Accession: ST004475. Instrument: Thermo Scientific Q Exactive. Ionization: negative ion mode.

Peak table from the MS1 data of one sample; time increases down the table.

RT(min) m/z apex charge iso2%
1.06 161.936 1.6e5 - -
1.06 142.925 1.1e5 - -
1.07 134.895 3.4e4 - -
1.08 99.926 3.1e5 - -
1.08 143.916 1.8e5 - -
1.08 204.942 4.9e4 - -
1.08 100.926 3.7e4 - -
1.09 654.302 6.6e4 - -
1.10 626.271 7.9e4 - -
1.11 672.149 2.7e5 - -
1.11 598.130 2.4e5 1 -
1.11 746.168 1.4e5 - -
1.11 820.186 8.6e4 - -
1.12 443.247 2.0e5 - -
1.12 655.421 2.0e5 - -
1.12 433.140 1.5e5 - -
1.12 735.120 1.4e5 - -
1.12 464.303 1.1e5 - -
1.12 329.161 6.2e4 - -
1.13 722.599 3.0e5 - -
1.13 117.929 2.9e5 - -
1.13 865.502 2.4e5 - -
1.13 507.085 2.1e5 - -
1.13 581.049 2.0e5 1 -
1.13 121.031 1.9e5 - -
1.13 443.319 1.6e5 - -
1.13 445.084 1.4e5 - -
1.13 455.318 1.3e5 - -
1.13 484.305 1.3e5 - -
1.13 817.501 1.2e5 - -
1.13 222.921 1.2e5 - -
1.13 261.134 1.2e5 - -
1.13 621.110 1.2e5 - -
1.13 226.062 1.1e5 - -
1.13 196.011 1.1e5 - -
1.13 168.037 8.7e4 - -
1.14 74.990 2.5e5 - -
1.14 671.107 2.5e5 - -
1.14 236.096 1.9e5 - -
1.14 436.272 1.7e5 - -
1.14 483.222 1.4e5 - -
1.14 404.301 1.2e5 - -
1.14 405.213 9.5e4 - -
1.14 523.062 9.4e4 - -
1.14 437.290 9.1e4 - -
1.15 455.191 3.3e5 - -
1.15 543.082 2.3e5 - -
1.15 456.182 1.7e5 - -
1.15 669.163 1.6e5 - -
1.15 653.301 1.4e5 - -
1.15 91.957 1.3e5 - -
1.15 655.068 1.2e5 - -
1.15 376.042 1.1e5 - -
1.16 250.145 3.3e5 - -
1.16 167.020 2.9e5 - -
1.16 242.056 2.6e5 - -
1.16 164.973 1.7e5 - -
1.16 226.007 1.6e5 - -
1.16 92.022 1.2e5 - -
1.16 656.424 1.1e5 - -
1.16 613.112 1.1e5 - -
1.16 282.995 1.1e5 - -
1.17 866.592 2.5e5 - -
1.17 389.077 2.3e5 - -
1.17 205.160 2.2e5 - -
1.17 238.941 2.1e5 - -
1.17 395.244 1.9e5 - -
1.17 479.069 1.7e5 - -
1.17 494.333 1.3e5 - -
1.17 713.574 1.2e5 - -
1.17 505.051 1.2e5 - -
1.17 725.601 1.1e5 - -
1.17 400.306 1.0e5 - -
1.17 100.737 9.8e4 - -
1.17 173.025 8.6e4 - -
1.18 466.302 2.8e5 - -
1.18 493.085 1.6e5 - -
1.18 376.271 1.5e5 - -
1.18 639.501 1.4e5 - -
1.18 226.025 1.2e5 - -
1.18 79.956 1.2e5 - -
1.19 433.012 3.3e5 - -
1.19 316.075 2.5e5 - -
1.19 431.032 2.1e5 - -
1.19 439.283 1.6e5 - -
1.19 426.291 1.5e5 - -
1.19 434.065 1.5e5 - -
1.19 467.244 1.5e5 - -
1.19 449.043 1.3e5 - -
1.20 864.576 3.4e5 1 -
1.20 413.272 3.4e5 - -
1.20 321.174 3.3e5 - -
1.20 221.155 2.8e5 - -
1.20 432.304 2.6e5 - -
1.20 357.014 2.5e5 - -
1.20 432.221 2.3e5 - -
1.20 297.280 2.3e5 - -
1.20 362.263 2.2e5 - -
1.20 339.327 1.8e5 - -
1.20 462.352 1.8e5 - -
